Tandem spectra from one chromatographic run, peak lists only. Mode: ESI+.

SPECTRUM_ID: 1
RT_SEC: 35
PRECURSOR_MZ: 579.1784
#m/z (Th)	rel_int
149.0232	60
289.0928	77
291.0956	999
292.1021	174
311.0728	195
313.0905	47

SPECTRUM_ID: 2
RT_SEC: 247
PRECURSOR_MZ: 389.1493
#m/z (Th)	rel_int
178.1209	188
179.1251	29
205.1310	999
206.1339	128
213.0777	25
231.0916	40
249.1022	21

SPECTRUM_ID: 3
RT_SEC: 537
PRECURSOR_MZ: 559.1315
#m/z (Th)	rel_int
223.0627	93
224.0679	52
225.0565	63
287.0084	54
299.0668	38
300.0633	39
355.0713	40
357.0665	102
358.0650	37
559.1310	999

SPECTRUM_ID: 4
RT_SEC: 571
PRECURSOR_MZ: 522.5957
#m/z (Th)	rel_int
270.3180	49
522.5980	999

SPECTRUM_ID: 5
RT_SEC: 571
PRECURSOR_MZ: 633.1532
#m/z (Th)	rel_int
223.0633	92
224.0637	50
225.0610	51
299.0636	73
301.0584	70
355.0728	90
356.0702	76
357.0698	184
373.0973	54
633.1492	999

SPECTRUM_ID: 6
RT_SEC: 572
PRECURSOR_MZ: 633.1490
#m/z (Th)	rel_int
223.0646	57
225.0440	43
285.0098	65
299.0652	57
301.0590	52
355.0706	93
356.0721	89
357.0680	162
358.0688	55
633.1484	999

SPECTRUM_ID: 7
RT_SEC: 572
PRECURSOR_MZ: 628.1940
#m/z (Th)	rel_int
223.0641	566
225.0435	198
281.0509	191
285.0097	350
299.0604	463
355.0695	999
356.0713	351
357.0656	231
359.0292	170
371.1016	245

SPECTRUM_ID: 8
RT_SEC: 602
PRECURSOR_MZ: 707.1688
#m/z (Th)	rel_int
223.0640	53
224.0641	27
225.0572	31
299.0641	41
300.0605	23
355.0699	55
356.0723	65
357.0699	68
373.0963	30
707.1694	999

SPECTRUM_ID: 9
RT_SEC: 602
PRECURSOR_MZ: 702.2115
#m/z (Th)	rel_int
223.0641	475
281.0517	219
285.0102	206
299.0621	520
341.0224	159
355.0699	999
356.0706	338
359.0273	350
371.1043	209
429.0877	221

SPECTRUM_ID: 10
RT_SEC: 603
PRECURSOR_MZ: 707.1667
#m/z (Th)	rel_int
223.0653	44
225.0465	35
299.0607	37
300.0594	38
301.0583	38
355.0704	67
356.0749	74
357.0692	105
359.0335	38
707.1675	999

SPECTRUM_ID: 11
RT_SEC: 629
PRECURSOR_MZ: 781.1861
#m/z (Th)	rel_int
184.0723	163
223.0620	49
299.0615	70
341.0223	38
355.0710	82
356.0681	94
357.0687	84
361.0211	47
371.0987	42
781.1875	999

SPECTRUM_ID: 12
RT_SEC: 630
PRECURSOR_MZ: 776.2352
#m/z (Th)	rel_int
223.0641	431
281.0532	203
285.0093	232
299.0605	401
355.0710	999
356.0724	325
357.0699	206
359.0306	280
371.1005	335
429.0889	249

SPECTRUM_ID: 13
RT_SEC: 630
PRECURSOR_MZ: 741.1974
#m/z (Th)	rel_int
147.0629	256
149.0463	405
167.0545	300
239.0969	270
281.0508	451
299.0617	999
300.0656	316
355.0665	226
359.0270	523
415.0367	341

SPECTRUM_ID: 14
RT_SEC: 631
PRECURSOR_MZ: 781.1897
#m/z (Th)	rel_int
184.0724	215
299.0617	96
301.0560	49
355.0745	115
356.0724	82
357.0678	131
371.1002	46
373.0929	42
430.0930	46
781.1867	999

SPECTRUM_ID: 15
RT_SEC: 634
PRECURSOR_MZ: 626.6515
#m/z (Th)	rel_int
190.9028	74
415.9733	49
478.9904	52
541.0091	140
542.0040	64
559.0238	78
622.0275	50
623.0298	999
624.0325	633
625.0385	109

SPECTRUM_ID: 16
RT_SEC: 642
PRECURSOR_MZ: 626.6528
#m/z (Th)	rel_int
190.9017	133
414.9813	59
477.0041	57
541.0091	132
542.0073	76
559.0167	74
622.0180	61
623.0315	999
624.0336	827
625.0284	70

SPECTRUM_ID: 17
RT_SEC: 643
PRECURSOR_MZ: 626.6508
#m/z (Th)	rel_int
190.9030	62
478.9938	84
540.0175	51
541.0084	165
542.0120	64
559.0192	53
622.0228	81
623.0322	999
624.0317	720
625.0316	98

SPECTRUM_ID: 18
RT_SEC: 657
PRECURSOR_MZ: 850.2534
#m/z (Th)	rel_int
223.0639	254
285.0120	159
299.0620	342
341.0201	120
355.0695	999
356.0707	352
357.0682	174
359.0294	250
371.1011	321
429.0876	252

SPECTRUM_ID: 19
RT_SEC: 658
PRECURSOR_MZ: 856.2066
#m/z (Th)	rel_int
223.0625	67
299.0600	68
300.0706	80
301.0613	93
355.0695	174
356.0676	160
357.0688	190
371.1047	68
373.1037	77
856.2064	999

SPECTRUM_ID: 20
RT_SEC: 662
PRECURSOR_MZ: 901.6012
#m/z (Th)	rel_int
225.8856	46
707.4505	40
901.5986	999

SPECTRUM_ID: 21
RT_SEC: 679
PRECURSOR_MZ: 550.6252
#m/z (Th)	rel_int
548.6063	37
550.6277	999

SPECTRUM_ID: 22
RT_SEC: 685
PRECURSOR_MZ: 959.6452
#m/z (Th)	rel_int
649.4095	60
957.6745	51
959.6351	999

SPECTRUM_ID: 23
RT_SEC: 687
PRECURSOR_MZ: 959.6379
#m/z (Th)	rel_int
533.3329	53
959.6378	999

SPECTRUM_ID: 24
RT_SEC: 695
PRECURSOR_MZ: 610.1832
#m/z (Th)	rel_int
149.0432	231
221.0836	178
239.0948	386
281.0513	159
285.0091	400
299.0627	313
300.0613	136
355.0696	999
356.0703	325
357.0685	197

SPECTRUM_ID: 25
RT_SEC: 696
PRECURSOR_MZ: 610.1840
#m/z (Th)	rel_int
149.0442	212
167.0556	153
221.0836	192
239.0952	422
266.9996	154
285.0099	353
299.0628	451
355.0703	999
356.0706	300
357.0684	182

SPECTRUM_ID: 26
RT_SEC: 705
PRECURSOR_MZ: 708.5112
#m/z (Th)	rel_int
439.1995	100
495.2663	644
496.2651	200
551.3294	951
552.3328	357
607.3917	999
608.3947	568
663.4551	856
664.4534	392
665.4590	130

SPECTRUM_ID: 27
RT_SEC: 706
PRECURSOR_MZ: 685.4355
#m/z (Th)	rel_int
685.4355	999

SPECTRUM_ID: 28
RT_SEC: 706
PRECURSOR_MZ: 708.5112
#m/z (Th)	rel_int
439.2030	107
495.2657	669
496.2678	211
551.3279	830
552.3297	416
607.3906	999
608.3946	437
609.3970	104
663.4528	847
664.4555	389

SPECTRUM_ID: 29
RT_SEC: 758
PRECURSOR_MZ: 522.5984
#m/z (Th)	rel_int
270.3175	37
522.5983	999

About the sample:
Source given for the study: food metagenome
MS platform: maXis
Study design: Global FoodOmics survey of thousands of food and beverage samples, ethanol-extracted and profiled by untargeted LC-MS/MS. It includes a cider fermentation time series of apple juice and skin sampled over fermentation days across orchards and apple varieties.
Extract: ethanol-water
Method: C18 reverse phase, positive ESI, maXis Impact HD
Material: food
Title: GFOP - Food - Plate1-26;28
Keywords: Food, Global FoodOmics, GFOP, Beverage
